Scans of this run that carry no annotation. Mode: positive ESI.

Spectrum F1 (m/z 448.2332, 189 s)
strong (>30%): 74.0970 448.2319
medium (5-30%): 57.0706 123.0799 219.1957 220.1335
weak (<5%): 87.0446 97.0283 99.0443 143.0842 171.1169 175.0749 366.1359

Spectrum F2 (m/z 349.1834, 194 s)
strong (>30%): 349.1812
medium (5-30%): 74.0970 143.0855 157.1010 159.0803 169.1007 183.0804 197.0957 199.1120 201.0901 215.1068 229.0853 229.1225 239.1073 243.1016 257.1177 285.1134 303.1263 331.1239
weak (<5%): 109.0649 137.0596 145.1011 147.0802 159.1165 171.1168 173.0957 177.0908 185.0952 187.0756 199.0756 211.1120 213.0905 213.1269 241.1227 257.0832 331.1623

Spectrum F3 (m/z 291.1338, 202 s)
strong (>30%): 124.0759 245.1291 291.1322
medium (5-30%): 119.0860 122.0601 136.0756 143.0858 145.1014 147.0804 157.1015 159.0802 159.1167 161.0960 168.0661 171.0802 171.1167 173.0961 175.0757 185.0958 189.0909 199.1122 201.0913 203.1056 217.0831 227.1064 228.1010 229.1325 231.1021 246.1120 247.1450 273.1187
weak (<5%): 131.0854 173.1324 199.0753 203.0703 217.1228

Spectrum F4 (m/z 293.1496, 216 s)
strong (>30%): 173.0965 276.1224 293.1478
medium (5-30%): 105.0699 119.0857 131.0858 133.1014 135.0802 136.0758 143.0856 145.1012 147.0804 149.0965 157.1014 159.0804 159.1168 161.0967 175.1119 177.0908 187.0748 187.1120 191.1068 201.0912 201.1263 202.1224 203.1062 205.0848 206.1180 215.1065 219.1011 229.0849 229.1223 247.0963 247.1325 248.1279 275.1339

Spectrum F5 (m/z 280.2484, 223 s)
strong (>30%): 74.0971
medium (5-30%): 57.0707 234.1126 262.1077
weak (<5%): 93.0705 97.0653 107.0858 119.0854 124.0755 145.1004 147.1172 149.0961 151.0753 162.0903 163.1103 173.0962 174.0910 176.0717 176.1084 177.0912 178.0862 188.1077 190.0866 191.1071 192.1021 206.1176 207.1130 216.1037 218.1180 220.0981 234.0783 234.0846 244.0986 248.0907 262.0751 262.1434

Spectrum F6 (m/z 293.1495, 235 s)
strong (>30%): 159.0807 159.1166 173.0963 187.1118 206.0805 229.1222 275.1323 293.1477
medium (5-30%): 107.0862 114.0914 119.0857 121.0649 131.0856 133.1013 138.0915 143.0856 145.1013 147.0798 157.1014 161.0963 163.0754 175.1116 177.0911 187.0756 201.0905 201.1270 203.1063 205.0838 215.1065 217.8694 219.1016 229.0863 233.1154 247.0940 247.1334 248.1273

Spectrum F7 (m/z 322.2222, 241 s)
strong (>30%): 74.0970 232.1099
medium (5-30%): 57.0707 204.1153 276.1254 304.1179
weak (<5%): 69.0338 69.0704 85.0651 93.0702 95.0494 97.0647 100.0760 107.0858 110.0602 111.0442 128.0704 145.1004 157.1013 173.0954 175.1113 216.1050 217.1214 221.0134 221.0341 230.1218 234.1123 244.0980 249.1355 258.1146 258.1490 262.1079 276.0917 276.1590 304.1547 304.1894

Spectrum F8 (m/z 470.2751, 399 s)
strong (>30%): 74.0971 230.9416
medium (5-30%): 57.0706 94.0415 150.0296 216.9382 220.9461
weak (<5%): 52.0314 76.0313 90.0340 131.0351 205.9645 283.8778 303.3285 390.2334

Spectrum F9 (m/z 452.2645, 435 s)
strong (>30%): 74.0971
medium (5-30%): 57.0707 218.1510
weak (<5%): 212.0678 248.0762 272.0196 303.3332 332.1868

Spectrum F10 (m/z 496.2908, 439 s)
strong (>30%): 74.0971
medium (5-30%): 57.0707 218.2586
weak (<5%): 53.9668 78.9750 189.0351 303.3243

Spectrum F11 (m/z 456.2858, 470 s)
strong (>30%): 74.0971 181.0648
medium (5-30%): 57.0706 238.1227 266.1183
weak (<5%): 170.0852 314.8588

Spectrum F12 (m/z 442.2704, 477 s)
strong (>30%): 74.0971
medium (5-30%): 57.0707 181.0647 267.1017
weak (<5%): 62.0298 262.3102 298.2620 303.3278 350.8527 384.7481

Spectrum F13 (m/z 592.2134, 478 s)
strong (>30%): 74.0971
medium (5-30%): 57.0707 219.9493
weak (<5%): 84.0006 89.0605 205.9862 273.0848

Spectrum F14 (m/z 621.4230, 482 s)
strong (>30%): 74.0971 183.1626
medium (5-30%): 147.1855 185.1590
weak (<5%): 59.0279 75.1002 171.9217 397.7331 422.9045

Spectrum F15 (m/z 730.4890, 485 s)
strong (>30%): 74.0971 183.1623
medium (5-30%): 147.1858 185.1585 217.2588 303.3442
weak (<5%): 57.0706 292.2267 315.9971 466.6636 549.6016 602.2264

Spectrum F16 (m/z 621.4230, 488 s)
strong (>30%): 74.0970 183.1622
medium (5-30%): 147.1852 185.1592 621.4188
weak (<5%): 57.0706 75.1004 80.0249 303.3358 315.9492

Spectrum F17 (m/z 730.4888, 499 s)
strong (>30%): 74.0970 183.1623
medium (5-30%): 147.1856 185.1592 218.9604
weak (<5%): 57.0706 89.1115 127.9900 137.0072 169.0556 303.3448 331.8653 401.2938

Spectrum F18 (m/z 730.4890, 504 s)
strong (>30%): 74.0970 183.1624
medium (5-30%): 147.1848 185.1587 218.9706
weak (<5%): 51.9344 156.1182 292.2268 303.3383 662.2501

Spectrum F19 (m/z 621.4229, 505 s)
strong (>30%): 74.0970 183.1620
medium (5-30%): 147.1858 185.1592 218.0497 621.4139
weak (<5%): 57.0709 66.9777 81.9414 148.9138 165.8762

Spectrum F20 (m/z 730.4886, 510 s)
strong (>30%): 74.0970 183.1623
medium (5-30%): 147.1859 185.1591 220.9505
weak (<5%): 87.8643 95.8934 110.9396 245.7768 292.2264 364.2762

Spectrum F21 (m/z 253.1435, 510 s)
strong (>30%): 253.1421
medium (5-30%): 57.0705 69.0706 83.0861 93.0701 95.0858 107.0857 109.1010 119.0857 121.1006 133.1011 147.1165 149.1333 155.1066 161.1324 169.1019 179.0698 189.1265 193.1013 195.1167 197.1156 207.1175 211.1120 221.7829 225.1270 235.1700

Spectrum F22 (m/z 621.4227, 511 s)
strong (>30%): 74.0970 183.1621
medium (5-30%): 147.1853 185.1599 218.0088 218.0343 303.3370
weak (<5%): 57.0705 90.9574 201.1105 323.3263 445.4553 463.8962

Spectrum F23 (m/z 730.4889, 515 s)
strong (>30%): 74.0971 183.1622
medium (5-30%): 147.1855 185.1593
weak (<5%): 57.0706 73.0036 126.1278 175.2084 203.1037 292.2268

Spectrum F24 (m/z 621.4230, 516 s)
strong (>30%): 74.0970 183.1622
medium (5-30%): 147.1853 185.1593 218.0094 303.3211
weak (<5%): 64.9231 75.1002 106.9616 204.0955 224.7661 374.2679

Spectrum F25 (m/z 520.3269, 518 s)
strong (>30%): 74.0971
medium (5-30%): 57.0705 303.3279
weak (<5%): 155.8064

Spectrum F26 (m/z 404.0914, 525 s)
strong (>30%): 74.0971
medium (5-30%): 57.0705 218.9176
weak (<5%): 303.3424

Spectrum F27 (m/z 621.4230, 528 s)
strong (>30%): 74.0971 183.1625
medium (5-30%): 147.1858 185.1591 217.8116 303.3358
weak (<5%): 57.0705 65.0181 73.0665 75.9987

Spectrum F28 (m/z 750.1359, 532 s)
strong (>30%): 74.0970
medium (5-30%): 57.0705 303.3353
weak (<5%): 213.5078

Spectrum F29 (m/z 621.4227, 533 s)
strong (>30%): 74.0971 183.1623
medium (5-30%): 69.0342 147.1858 185.1595
weak (<5%): 114.8379

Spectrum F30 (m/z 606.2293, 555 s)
strong (>30%): 74.0970
medium (5-30%): 57.0707 73.0471 91.0579
weak (<5%): 158.0604 413.1951

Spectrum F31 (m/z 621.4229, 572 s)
strong (>30%): 74.0970 183.1620
medium (5-30%): 147.1852 185.1591 303.3271
weak (<5%): 57.0705 551.6837

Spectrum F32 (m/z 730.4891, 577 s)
strong (>30%): 74.0971 183.1622
medium (5-30%): 147.1855 185.1589
weak (<5%): 57.0706 73.9021 95.0564 211.0933 292.2271

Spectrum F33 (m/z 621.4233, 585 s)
strong (>30%): 74.0971 183.1624
medium (5-30%): 57.0707 147.1856 185.1595 221.9386 621.4193
weak (<5%): 68.0099 153.9409 179.8131 221.9161 525.0104 562.6548

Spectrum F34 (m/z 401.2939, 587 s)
strong (>30%): 74.0971
medium (5-30%): 80.9485 183.1620 219.9079 219.9339 343.1304
weak (<5%): 57.0703 98.9642 107.0852 119.0855 209.1291 295.1710

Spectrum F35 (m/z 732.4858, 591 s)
strong (>30%): 74.0971 183.1623
medium (5-30%): 147.1856 185.1593 221.7625
weak (<5%): 57.0613 57.0706 89.0602 255.0848 426.0077 718.2241

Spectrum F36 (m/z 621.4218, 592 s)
strong (>30%): 74.0971 183.1623 621.4175
medium (5-30%): 147.1852 185.1596
weak (<5%): 57.0705 232.1337 299.7888

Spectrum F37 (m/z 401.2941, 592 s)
strong (>30%): 74.0970 343.1317
medium (5-30%): 80.9483 183.1620 219.9766
weak (<5%): 55.0549 57.0706 75.0999 119.0851 147.1853 293.1496 384.1542

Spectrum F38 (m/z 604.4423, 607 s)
strong (>30%): 74.0971
medium (5-30%): 57.0707 217.0195 217.0464 303.3376 337.9958 369.2955 392.3667
weak (<5%): 61.9023 80.9483 85.9975 109.0645

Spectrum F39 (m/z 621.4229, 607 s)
strong (>30%): 74.0970 183.1622
medium (5-30%): 147.1857 185.1591
weak (<5%): 57.0707 112.0276 303.3291 498.1993

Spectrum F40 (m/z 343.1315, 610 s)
strong (>30%): 343.1313
medium (5-30%): 119.0854
weak (<5%): 69.0470 81.0704 93.0703 95.0860 105.0346 109.1009 133.1008 150.8620 209.1322 231.1380 269.1909 303.3404

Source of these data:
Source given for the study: environmental samples
MS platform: Q Exactive
Run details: setting: shipboard incubation experiment; method: LC-MS/MS positive mode, Q Exactive; material: seawater dissolved organic matter (PPL extract)
Study: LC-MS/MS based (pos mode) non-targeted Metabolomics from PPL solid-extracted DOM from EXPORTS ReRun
